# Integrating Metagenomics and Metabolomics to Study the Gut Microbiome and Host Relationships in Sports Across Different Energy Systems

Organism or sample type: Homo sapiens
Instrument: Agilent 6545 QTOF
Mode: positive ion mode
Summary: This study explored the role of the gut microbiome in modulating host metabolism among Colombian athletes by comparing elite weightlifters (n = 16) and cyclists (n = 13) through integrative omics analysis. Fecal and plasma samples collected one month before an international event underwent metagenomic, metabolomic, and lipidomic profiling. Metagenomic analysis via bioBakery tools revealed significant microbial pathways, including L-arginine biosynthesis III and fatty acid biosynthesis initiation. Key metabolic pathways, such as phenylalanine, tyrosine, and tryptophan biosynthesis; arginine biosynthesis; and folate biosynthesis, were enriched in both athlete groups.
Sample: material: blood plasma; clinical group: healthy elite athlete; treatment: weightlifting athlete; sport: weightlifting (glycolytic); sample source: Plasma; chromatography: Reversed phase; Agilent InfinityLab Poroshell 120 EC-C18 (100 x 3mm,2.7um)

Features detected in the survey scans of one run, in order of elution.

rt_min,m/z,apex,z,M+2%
6.13,101.940,1.8e3,-,-
6.13,560.308,1.6e3,-,-
6.18,122.054,1.7e3,-,-
6.18,75.974,1.4e3,-,-
6.20,130.065,5.1e3,-,-
6.22,273.222,3.9e3,-,-
6.22,87.924,1.6e3,-,-
6.25,464.220,1.3e3,-,-
6.30,310.201,8.3e3,1,-
6.30,121.064,4.3e3,-,-
6.30,535.035,4.2e3,-,-
6.30,327.196,2.4e3,-,-
6.31,121.072,1.3e3,-,-
6.33,229.144,5.1e3,-,-
6.33,255.211,2.3e3,-,-
6.35,144.102,1.2e3,-,-
6.36,361.202,7.5e3,-,-
6.41,310.202,1.8e3,-,-
6.41,118.097,1.3e3,-,-
6.43,184.170,1.2e3,-,-
6.50,77.941,1.4e3,-,-
6.56,312.217,2.7e3,-,-
6.56,106.942,1.8e3,-,-
6.56,109.101,1.5e3,-,-
6.58,71.949,1.2e3,-,-
6.59,194.118,4.4e3,-,-
6.59,121.101,1.3e3,-,-
6.61,197.082,3.2e3,-,-
6.66,302.233,7.3e3,-,-
6.66,221.190,3.2e3,1,-
6.68,330.228,1.5e3,-,-
6.74,312.217,3.4e3,1,-
6.81,302.232,1.7e3,-,-
6.83,157.049,2.5e3,-,-
6.84,299.110,3.0e3,-,-
6.91,102.092,1.7e3,-,-
6.91,346.010,1.7e3,-,-
6.91,270.280,1.3e3,-,-
6.97,233.112,1.2e3,-,-
6.99,253.195,4.4e3,1,-
